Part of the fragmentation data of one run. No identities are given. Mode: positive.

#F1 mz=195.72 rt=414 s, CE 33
| m/z | rel. int. |
|---|---|
| 162.90 | 32 |
| 163.88 | 100 |
| 177.18 | 13 |
| 178.09 | 11 |
| 179.11 | 6 |
| 181.86 | 4 |

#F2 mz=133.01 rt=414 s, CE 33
| m/z | rel. int. |
|---|---|
| 72.80 | 57 |
| 85.98 | 8 |
| 86.92 | 20 |
| 88.82 | 6 |
| 100.94 | 100 |
| 103.77 | 7 |
| 113.92 | 16 |
| 114.97 | 11 |
| 133.01 | 29 |

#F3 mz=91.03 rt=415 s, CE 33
| m/z | rel. int. |
|---|---|
| 60.74 | 5 |
| 61.90 | 4 |
| 62.90 | 2 |
| 73.02 | 3 |
| 90.88 | 100 |

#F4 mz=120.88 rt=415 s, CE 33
| m/z | rel. int. |
|---|---|
| 60.86 | 24 |
| 73.85 | 5 |
| 76.82 | 4 |
| 88.79 | 3 |
| 92.91 | 14 |
| 100.98 | 3 |
| 102.05 | 13 |
| 102.86 | 21 |
| 103.89 | 5 |
| 120.89 | 100 |

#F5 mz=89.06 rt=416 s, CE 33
| m/z | rel. int. |
|---|---|
| 60.94 | 8 |
| 88.88 | 100 |

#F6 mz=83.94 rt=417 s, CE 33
| m/z | rel. int. |
|---|---|
| 83.92 | 100 |

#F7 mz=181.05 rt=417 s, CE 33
| m/z | rel. int. |
|---|---|
| 132.95 | 61 |
| 134.02 | 100 |
| 135.09 | 24 |
| 148.84 | 5 |
| 162.05 | 7 |
| 163.03 | 29 |

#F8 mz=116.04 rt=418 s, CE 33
| m/z | rel. int. |
|---|---|
| 83.82 | 100 |
| 96.91 | 7 |
| 115.88 | 75 |

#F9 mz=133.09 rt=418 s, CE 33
| m/z | rel. int. |
|---|---|
| 72.85 | 57 |
| 85.92 | 12 |
| 86.87 | 19 |
| 88.81 | 7 |
| 100.36 | 6 |
| 100.99 | 100 |
| 104.09 | 5 |
| 113.83 | 21 |
| 114.90 | 16 |
| 133.07 | 30 |

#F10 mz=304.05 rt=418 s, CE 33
| m/z | rel. int. |
|---|---|
| 199.04 | 17 |
| 286.86 | 100 |

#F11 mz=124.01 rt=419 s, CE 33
| m/z | rel. int. |
|---|---|
| 67.88 | 11 |
| 106.16 | 11 |
| 106.88 | 100 |
| 123.97 | 74 |

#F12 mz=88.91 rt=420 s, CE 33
| m/z | rel. int. |
|---|---|
| 60.87 | 11 |
| 88.89 | 100 |

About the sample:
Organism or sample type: Nicotiana tabacum
Method: LC-MS positive ion mode, Thermo LTQ
Strain: White Burley
Material: leaf
Project: M-CMV infected Nicotiana tabacum
